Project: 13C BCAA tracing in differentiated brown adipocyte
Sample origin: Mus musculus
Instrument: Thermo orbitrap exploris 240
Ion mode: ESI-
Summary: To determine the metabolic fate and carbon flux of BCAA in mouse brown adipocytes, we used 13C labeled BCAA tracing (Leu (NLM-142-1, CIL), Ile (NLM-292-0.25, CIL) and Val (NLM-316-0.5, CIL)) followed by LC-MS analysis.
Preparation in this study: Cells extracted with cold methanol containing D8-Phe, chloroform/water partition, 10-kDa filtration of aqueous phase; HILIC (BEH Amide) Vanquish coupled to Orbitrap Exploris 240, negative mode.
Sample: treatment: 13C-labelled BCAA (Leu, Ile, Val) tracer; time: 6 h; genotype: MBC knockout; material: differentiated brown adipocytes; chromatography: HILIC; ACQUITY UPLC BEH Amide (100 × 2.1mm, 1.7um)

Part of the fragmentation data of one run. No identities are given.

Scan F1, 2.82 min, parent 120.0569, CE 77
picco 61.9884: 100
picco 79.9574: 11
picco 120.0569: 8
picco 45.9934: 5

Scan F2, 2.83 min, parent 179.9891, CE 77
picco 179.9891: 100
picco 68.9958: 30
picco 61.9884: 11
picco 79.9574: 4
picco 45.9935: 4
picco 94.9809: 4
picco 119.9472: 4
picco 94.9253: 3
picco 112.0020: 3
picco 41.9985: 2

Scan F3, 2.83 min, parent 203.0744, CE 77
picco 59.0139: 100
picco 58.0556: 53
picco 169.2217: 48
picco 72.0065: 47

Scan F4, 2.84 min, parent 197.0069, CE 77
picco 87.0088: 100
picco 127.0014: 5

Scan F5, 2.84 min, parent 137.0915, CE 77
picco 137.0916: 100
picco 90.0827: 85
picco 79.9574: 38
picco 80.9652: 27
picco 111.9376: 8
picco 93.9731: 6
picco 73.0481: 5
picco 94.9806: 4
picco 119.9760: 2
picco 125.9631: 2

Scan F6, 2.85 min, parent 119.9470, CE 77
picco 61.9884: 100
picco 79.9574: 11
picco 119.9471: 7
picco 45.9935: 4

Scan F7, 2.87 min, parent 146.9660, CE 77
picco 61.9884: 100
picco 87.0088: 4
picco 45.9935: 3

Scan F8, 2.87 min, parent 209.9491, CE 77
picco 61.9884: 100
picco 209.9491: 26

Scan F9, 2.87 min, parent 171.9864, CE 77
picco 61.9884: 100
picco 87.0088: 13
picco 101.9809: 5
picco 45.9935: 3

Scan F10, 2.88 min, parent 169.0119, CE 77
picco 87.0088: 100
picco 59.0139: 4

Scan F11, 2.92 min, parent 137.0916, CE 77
picco 137.0916: 100
picco 90.0827: 85
picco 79.9574: 24
picco 80.9652: 20
picco 111.9376: 11
picco 94.9807: 7
picco 73.0480: 5
picco 76.9700: 4
picco 93.9730: 4
picco 66.0098: 2

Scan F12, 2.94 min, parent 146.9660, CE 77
picco 61.9884: 100
picco 45.9935: 3
picco 87.0088: 3

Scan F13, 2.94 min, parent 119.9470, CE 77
picco 61.9884: 100
picco 79.9574: 9
picco 119.9471: 5
picco 45.9935: 3

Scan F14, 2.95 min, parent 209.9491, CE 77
picco 61.9884: 100
picco 209.9490: 26

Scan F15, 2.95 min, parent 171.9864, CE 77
picco 61.9884: 100
picco 87.0088: 14
picco 154.9476: 6
picco 101.9808: 5
picco 136.8629: 4
picco 134.8653: 3
picco 45.9935: 3

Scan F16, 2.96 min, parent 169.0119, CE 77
picco 87.0088: 100
picco 59.0139: 4
picco 134.8652: 2

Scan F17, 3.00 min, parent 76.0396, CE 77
picco 76.0396: 100
picco 76.0122: 1

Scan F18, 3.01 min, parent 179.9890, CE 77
picco 179.9891: 100
picco 68.9958: 22
picco 61.9883: 21
picco 45.9935: 6
picco 79.9574: 4
picco 59.0138: 4
picco 94.9250: 4
picco 94.9809: 3
picco 41.9985: 3
picco 84.0646: 2

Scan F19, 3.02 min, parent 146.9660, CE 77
picco 61.9884: 100
picco 45.9935: 3

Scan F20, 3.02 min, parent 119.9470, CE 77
picco 61.9884: 100
picco 79.9574: 8
picco 119.9471: 7
picco 45.9935: 3

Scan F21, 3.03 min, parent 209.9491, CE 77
picco 61.9884: 100
picco 209.9491: 26
picco 124.9914: 4

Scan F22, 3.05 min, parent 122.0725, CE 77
picco 122.0726: 100
picco 61.9884: 51
picco 75.0637: 36
picco 79.9574: 31
picco 94.9809: 15
picco 46.0016: 12
picco 40.0193: 2
picco 41.9986: 2
picco 120.0570: 2
picco 94.0298: 1

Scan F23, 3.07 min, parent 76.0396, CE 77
picco 76.0396: 100
picco 76.0119: 1

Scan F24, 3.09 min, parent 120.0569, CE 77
picco 61.9884: 100
picco 120.0569: 7
picco 79.9574: 7
picco 45.9935: 4

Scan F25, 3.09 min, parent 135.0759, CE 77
picco 109.9421: 100
picco 135.0760: 39
picco 61.9883: 22
picco 66.0098: 11
picco 107.0505: 6
picco 99.9259: 5
picco 65.0147: 4
picco 91.0556: 3
picco 93.0208: 3
picco 90.0829: 3

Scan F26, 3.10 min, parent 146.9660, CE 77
picco 61.9884: 100
picco 45.9935: 3

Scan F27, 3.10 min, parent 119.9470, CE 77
picco 61.9884: 100
picco 79.9574: 8
picco 119.9471: 6
picco 45.9935: 3

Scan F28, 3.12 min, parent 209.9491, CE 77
picco 61.9884: 100
picco 209.9491: 26
picco 124.9914: 21
picco 79.9574: 6

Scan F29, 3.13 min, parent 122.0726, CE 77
picco 61.9883: 100
picco 122.0726: 100
picco 79.9574: 49
picco 75.0637: 44
picco 94.9809: 22
picco 46.0015: 7
picco 40.0193: 5
picco 41.9985: 3
picco 67.0302: 2

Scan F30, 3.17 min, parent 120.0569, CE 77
picco 61.9883: 100
picco 120.0569: 7
picco 79.9574: 6
picco 45.9934: 4

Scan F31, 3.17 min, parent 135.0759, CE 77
picco 109.9421: 100
picco 135.0759: 25
picco 61.9884: 20
picco 66.0098: 11
picco 99.9260: 7
picco 65.0145: 4
picco 73.0296: 4
picco 107.0502: 4
picco 93.0208: 3
picco 59.0139: 3

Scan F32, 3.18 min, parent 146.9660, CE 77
picco 61.9883: 100
picco 45.9935: 3

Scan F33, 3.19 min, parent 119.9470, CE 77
picco 61.9883: 100
picco 119.9471: 7
picco 79.9574: 4
picco 45.9934: 4

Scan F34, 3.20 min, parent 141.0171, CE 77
picco 59.0139: 100
picco 97.0659: 4
picco 141.0193: 2

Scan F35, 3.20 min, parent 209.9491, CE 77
picco 61.9883: 100
picco 209.9490: 25
picco 124.9914: 9
picco 79.9573: 3

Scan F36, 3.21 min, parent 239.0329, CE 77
picco 61.9883: 100
picco 59.0138: 36
picco 159.0347: 9
picco 124.9915: 8
picco 121.9445: 5
picco 110.0360: 4
picco 92.9281: 4
picco 119.9468: 3
picco 136.9669: 3
picco 92.9772: 2

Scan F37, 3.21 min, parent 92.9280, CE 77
picco 92.9280: 100
picco 65.0145: 1
picco 88.9912: 1
picco 44.9847: 1

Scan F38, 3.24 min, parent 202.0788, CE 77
picco 59.0139: 100
picco 144.8698: 52
picco 121.0297: 17
picco 137.9408: 10
picco 108.9023: 10
picco 61.9884: 9
picco 61.0181: 6
picco 66.0099: 6
picco 82.0304: 6
picco 116.0514: 5

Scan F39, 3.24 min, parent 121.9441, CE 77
picco 61.9884: 100
picco 75.0637: 11
picco 79.9575: 7
picco 121.9442: 6
picco 45.9934: 3
picco 94.9809: 2
picco 46.0016: 2
picco 63.9926: 2

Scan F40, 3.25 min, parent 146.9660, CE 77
picco 61.9884: 100
picco 45.9935: 3

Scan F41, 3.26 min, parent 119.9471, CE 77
picco 61.9884: 100
picco 119.9471: 7
picco 79.9574: 4
picco 45.9934: 2

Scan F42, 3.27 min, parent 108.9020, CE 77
picco 108.9020: 100
picco 80.0381: 4
picco 65.9676: 4

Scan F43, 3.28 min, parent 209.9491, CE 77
picco 61.9884: 100
picco 209.9491: 29

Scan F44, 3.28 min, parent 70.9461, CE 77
picco 70.9461: 100
picco 41.0033: 5
picco 40.0449: 3
picco 60.7520: 3
picco 43.8008: 2
picco 63.4783: 2

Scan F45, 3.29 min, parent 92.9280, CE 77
picco 92.9280: 100
picco 93.0095: 2

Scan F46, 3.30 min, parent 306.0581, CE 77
picco 61.9884: 100

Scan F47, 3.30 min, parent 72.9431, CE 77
picco 72.9432: 100
picco 44.9982: 27
picco 45.8842: 5
picco 56.1520: 4
picco 63.1838: 4
picco 49.6901: 4
picco 52.8348: 4
picco 55.3488: 4
picco 44.1497: 4
picco 44.0655: 4

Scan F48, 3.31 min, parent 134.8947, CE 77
picco 134.8948: 100
picco 99.9259: 11
picco 109.9421: 2
picco 66.0099: 2
picco 61.9882: 1

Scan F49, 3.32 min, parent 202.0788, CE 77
picco 144.8696: 100
picco 94.9251: 100
picco 59.0140: 65
picco 158.0614: 33
picco 91.1254: 26
picco 92.9282: 24
picco 131.9984: 19

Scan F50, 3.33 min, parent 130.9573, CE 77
picco 72.9431: 100
picco 59.0139: 75
picco 87.0363: 74
picco 43.0388: 64
picco 75.0088: 58
picco 49.0362: 57
picco 56.0213: 55
picco 49.9787: 52

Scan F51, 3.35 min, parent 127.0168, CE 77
picco 100.0043: 100
picco 41.9986: 73
picco 59.0139: 36
picco 101.9931: 31
picco 92.9913: 26
picco 81.9536: 26

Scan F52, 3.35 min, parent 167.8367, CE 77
picco 132.8680: 100
picco 167.8359: 23
picco 66.0099: 4
picco 97.9820: 4
picco 124.9931: 4

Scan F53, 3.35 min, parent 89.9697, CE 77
picco 72.9434: 100
picco 57.0846: 34
picco 51.9511: 32

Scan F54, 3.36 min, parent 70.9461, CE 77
picco 70.9461: 100
picco 41.0033: 5
picco 49.2167: 3
picco 44.0002: 3
picco 41.8791: 2
picco 63.8634: 2
picco 56.5876: 2
picco 47.2526: 2
picco 42.2914: 2

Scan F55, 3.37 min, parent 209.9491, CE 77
picco 61.9884: 100
picco 209.9491: 29
picco 87.0088: 4
picco 198.9280: 3
picco 77.9111: 2

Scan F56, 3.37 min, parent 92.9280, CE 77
picco 92.9281: 100
picco 65.0146: 1

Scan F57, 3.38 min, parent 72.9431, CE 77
picco 72.9432: 100
picco 44.9982: 25
picco 53.3506: 4
picco 40.5719: 4
picco 40.0598: 3
picco 55.0220: 3
picco 44.0686: 3
picco 63.0297: 3
picco 41.7230: 3
picco 47.1170: 3

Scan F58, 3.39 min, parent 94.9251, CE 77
picco 94.9251: 100
picco 79.9575: 1
picco 51.9124: 1
picco 52.9993: 1

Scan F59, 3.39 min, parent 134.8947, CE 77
picco 134.8948: 100
picco 99.9259: 12
picco 66.0098: 2
picco 109.9424: 1
picco 92.0253: 1
picco 107.0366: 1

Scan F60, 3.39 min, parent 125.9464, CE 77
picco 72.9431: 100
picco 70.9461: 49
picco 41.9986: 29
picco 41.0145: 18
picco 95.9527: 16
picco 48.9057: 12
picco 105.0850: 11
picco 99.8875: 10

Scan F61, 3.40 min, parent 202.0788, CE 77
picco 94.9251: 100
picco 59.0139: 31
picco 144.8696: 25
picco 96.0908: 19
picco 195.9196: 18
picco 142.0999: 18

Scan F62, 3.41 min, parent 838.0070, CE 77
picco 142.9730: 100
picco 140.9760: 89
picco 195.9762: 53
picco 462.9894: 46
picco 87.9727: 36
picco 193.9791: 34
picco 125.9464: 34
picco 123.9494: 32
picco 463.9879: 32
picco 144.9700: 30

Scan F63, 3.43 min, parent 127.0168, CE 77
picco 41.9986: 100
picco 72.9431: 50
picco 59.0140: 48
picco 69.0579: 38
picco 88.9713: 37
picco 127.0154: 37
picco 40.9063: 37
picco 90.0624: 36

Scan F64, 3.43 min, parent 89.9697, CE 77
picco 72.9432: 100
picco 60.9536: 31

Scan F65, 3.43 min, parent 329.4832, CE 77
picco 70.9462: 100
picco 72.9431: 77
picco 87.9727: 49
picco 89.9697: 40
picco 140.9762: 31
picco 125.9465: 25
picco 142.9730: 25
picco 236.1051: 23
picco 123.9496: 21
picco 221.1553: 15

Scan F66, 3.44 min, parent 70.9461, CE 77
picco 70.9461: 100
picco 41.0033: 3
picco 48.7028: 2
picco 47.1335: 1
picco 48.3936: 1
picco 50.4261: 1

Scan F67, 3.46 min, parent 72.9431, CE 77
picco 72.9432: 100
picco 44.9982: 13
picco 53.8134: 3
picco 45.5538: 3
picco 60.5775: 2
picco 60.6200: 2
picco 50.7266: 2

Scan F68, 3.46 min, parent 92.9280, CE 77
picco 92.9280: 100
picco 65.0146: 1
picco 74.0267: 1

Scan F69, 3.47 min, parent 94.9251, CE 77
picco 94.9251: 100
picco 60.0373: 1
picco 66.0078: 1

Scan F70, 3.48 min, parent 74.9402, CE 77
picco 74.9402: 100
picco 61.0101: 20
picco 64.2061: 18
picco 55.4168: 17
picco 55.6060: 16
picco 48.8442: 16
picco 59.6358: 15

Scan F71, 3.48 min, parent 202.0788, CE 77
picco 59.0139: 100
picco 94.9252: 34
picco 142.0258: 24
picco 114.9286: 21

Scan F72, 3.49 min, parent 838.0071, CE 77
picco 140.9759: 100
picco 142.9730: 99
picco 195.9762: 51
picco 87.9726: 42
picco 462.9891: 41
picco 193.9792: 33
picco 125.9465: 33
picco 89.9697: 32
picco 144.9701: 32
picco 409.9852: 30

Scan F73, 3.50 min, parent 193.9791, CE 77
picco 70.9461: 100
picco 87.9726: 31
picco 139.0522: 5
picco 97.0408: 4
picco 166.0629: 4
picco 85.0407: 4

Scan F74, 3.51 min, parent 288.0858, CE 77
picco 61.9884: 100
picco 232.5935: 19
picco 54.0687: 17
picco 63.8402: 16
picco 206.5940: 16
picco 62.1733: 15
picco 66.0198: 15
picco 70.5705: 15
picco 143.6461: 15
picco 107.6782: 14

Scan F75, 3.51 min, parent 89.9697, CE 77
picco 72.9434: 100
picco 44.0223: 75
picco 74.9583: 32

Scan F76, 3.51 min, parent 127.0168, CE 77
picco 41.9986: 100
picco 127.0154: 57
picco 45.0338: 31

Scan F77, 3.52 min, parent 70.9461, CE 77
picco 70.9461: 100
picco 41.0033: 6
picco 43.0189: 3
picco 54.1502: 3
picco 49.4090: 3
picco 46.4873: 3
picco 49.8705: 3
picco 42.9972: 3
picco 63.0182: 3
picco 66.6664: 2

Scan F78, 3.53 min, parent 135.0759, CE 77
picco 135.0760: 100
picco 99.9258: 93
picco 109.9420: 21
picco 92.0254: 14
picco 66.0098: 12
picco 108.0397: 6
picco 118.9000: 5
picco 100.9259: 4
picco 91.0303: 4
picco 65.0146: 4

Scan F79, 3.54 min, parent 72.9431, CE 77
picco 72.9432: 100
picco 44.9982: 27
picco 53.7152: 4

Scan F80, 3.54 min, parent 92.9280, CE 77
picco 92.9280: 100
picco 43.9879: 1
picco 53.9563: 1

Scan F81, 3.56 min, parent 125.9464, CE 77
picco 72.9432: 100
picco 41.9985: 75
picco 41.0146: 72
picco 70.9462: 30
picco 58.0230: 17
picco 55.0302: 16
picco 80.0250: 14
picco 40.9112: 13

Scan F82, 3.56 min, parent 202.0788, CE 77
picco 94.9254: 100
picco 53.0714: 88
picco 102.0798: 80
picco 123.8664: 76
picco 93.0845: 74

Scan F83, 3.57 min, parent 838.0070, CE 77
picco 142.9730: 100
picco 140.9760: 98
picco 195.9761: 54
picco 462.9892: 49
picco 193.9791: 34
picco 87.9727: 32
picco 89.9697: 32
picco 409.9858: 32
picco 125.9464: 32
picco 123.9493: 31

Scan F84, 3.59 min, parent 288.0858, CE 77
picco 61.9883: 100
picco 113.9955: 19
picco 264.3164: 18
picco 89.0427: 16

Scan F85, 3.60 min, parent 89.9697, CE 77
picco 72.9431: 100
picco 44.0224: 80
picco 58.0682: 52

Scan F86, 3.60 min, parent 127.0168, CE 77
picco 41.9985: 100
picco 127.0153: 65
picco 72.9432: 29
picco 44.0461: 19
picco 49.9190: 17
picco 114.8444: 17

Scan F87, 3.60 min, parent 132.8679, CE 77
picco 132.8680: 100
picco 115.0039: 2
picco 108.8666: 1
picco 49.9961: 1
picco 123.8628: 1

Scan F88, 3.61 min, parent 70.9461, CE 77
picco 70.9461: 100
picco 41.0033: 8
picco 53.0034: 3
picco 54.2986: 3
picco 67.9809: 3
picco 42.1651: 3
picco 49.8358: 3

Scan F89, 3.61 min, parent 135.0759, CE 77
picco 135.0760: 100
picco 99.9259: 66
picco 109.9422: 11
picco 92.0255: 9
picco 65.0145: 6
picco 66.0098: 6
picco 100.9261: 6
picco 106.0775: 5
picco 112.9041: 4
picco 54.9612: 4

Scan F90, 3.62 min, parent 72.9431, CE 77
picco 72.9431: 100
picco 44.9982: 45
picco 56.7260: 9
picco 54.1232: 8
picco 42.2073: 8

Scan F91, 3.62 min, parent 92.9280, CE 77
picco 92.9281: 100
picco 65.9987: 1

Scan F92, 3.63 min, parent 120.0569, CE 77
picco 61.9884: 100
picco 120.0570: 9
picco 79.9573: 7
picco 45.9935: 4
picco 61.0207: 3
picco 60.0173: 3

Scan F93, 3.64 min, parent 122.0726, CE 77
picco 61.0206: 100
picco 122.0726: 39
picco 61.9884: 6
picco 43.0100: 5

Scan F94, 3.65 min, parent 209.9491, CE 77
picco 61.9884: 100
picco 209.9491: 29

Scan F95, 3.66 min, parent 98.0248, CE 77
picco 98.0248: 100
picco 61.9884: 1

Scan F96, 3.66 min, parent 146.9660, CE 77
picco 61.9884: 100
picco 45.9935: 3

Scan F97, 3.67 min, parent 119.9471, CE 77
picco 61.9884: 100
picco 119.9472: 6
picco 45.9935: 3
picco 79.9574: 3
picco 60.0172: 2
picco 61.0206: 2

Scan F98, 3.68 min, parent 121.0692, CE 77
picco 61.0206: 100
picco 60.0173: 9
picco 121.0693: 8
picco 43.0100: 5
picco 61.9884: 5

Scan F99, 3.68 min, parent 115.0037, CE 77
picco 71.0139: 100
picco 115.0038: 42
picco 41.0033: 14
picco 43.0189: 12
picco 44.9982: 9
picco 71.0504: 6
picco 87.0091: 6
picco 68.9958: 4
picco 43.0101: 3
picco 59.0140: 3

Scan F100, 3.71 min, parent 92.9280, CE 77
picco 92.9280: 100
picco 65.0145: 5
picco 55.0210: 4
picco 48.0782: 4

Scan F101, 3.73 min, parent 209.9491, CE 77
picco 61.9884: 100
picco 209.9491: 26

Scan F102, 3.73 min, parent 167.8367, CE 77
picco 132.8680: 100
picco 167.8363: 18
picco 66.0100: 5
picco 97.9819: 4
picco 159.1398: 3
picco 75.9905: 3
picco 92.8720: 3

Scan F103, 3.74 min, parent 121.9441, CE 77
picco 61.0206: 100
picco 61.9884: 10
picco 43.0100: 5

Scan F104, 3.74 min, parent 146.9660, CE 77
picco 61.9884: 100
picco 45.9935: 3

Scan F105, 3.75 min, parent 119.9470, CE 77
picco 61.9884: 100
picco 119.9471: 7
picco 45.9934: 3
picco 79.9574: 3

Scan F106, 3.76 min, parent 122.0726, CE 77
picco 61.0206: 100
picco 122.0727: 44
picco 61.9884: 27
picco 79.9574: 8
picco 43.0100: 6
picco 94.9809: 4

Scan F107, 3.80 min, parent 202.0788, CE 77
picco 59.0139: 100
picco 61.9884: 15
picco 85.0237: 6
picco 98.8897: 5

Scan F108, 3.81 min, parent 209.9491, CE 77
picco 61.9884: 100
picco 209.9491: 25

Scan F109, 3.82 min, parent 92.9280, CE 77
picco 92.9280: 100
picco 61.1215: 7
picco 44.7452: 7
picco 42.6587: 7
picco 42.1137: 6

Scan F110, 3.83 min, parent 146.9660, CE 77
picco 61.9884: 100
picco 45.9934: 3

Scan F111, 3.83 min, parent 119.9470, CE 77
picco 61.9884: 100
picco 119.9473: 5
picco 79.9574: 4
picco 45.9936: 2

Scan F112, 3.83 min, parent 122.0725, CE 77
picco 61.0206: 100
picco 61.9884: 98
picco 122.0726: 36
picco 79.9574: 27
picco 94.9809: 14
picco 43.0101: 5
picco 45.9935: 4
picco 94.0300: 4
picco 51.0596: 3
picco 48.0002: 2

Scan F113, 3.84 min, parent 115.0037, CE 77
picco 71.0139: 100
picco 115.0038: 42
picco 41.0033: 15
picco 44.9982: 11
picco 43.0189: 11
picco 87.0090: 4
picco 59.0139: 3
picco 43.0100: 3
picco 71.0502: 2
picco 42.0067: 2

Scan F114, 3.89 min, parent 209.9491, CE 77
picco 61.9884: 100
picco 209.9490: 21

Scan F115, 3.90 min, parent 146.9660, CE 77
picco 61.9884: 100
picco 45.9935: 3

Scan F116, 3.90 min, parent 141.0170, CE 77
picco 59.0139: 100

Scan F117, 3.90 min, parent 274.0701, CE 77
picco 61.9884: 100
picco 231.1788: 30
picco 92.9433: 29
picco 123.9995: 28
picco 152.1542: 26

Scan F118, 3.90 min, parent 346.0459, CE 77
picco 57.9757: 100
picco 61.9884: 24
picco 224.0680: 8
picco 78.9593: 4
picco 180.0775: 4
picco 113.0352: 3
picco 104.0888: 3
picco 302.3061: 3
picco 306.1449: 3
picco 54.0294: 3
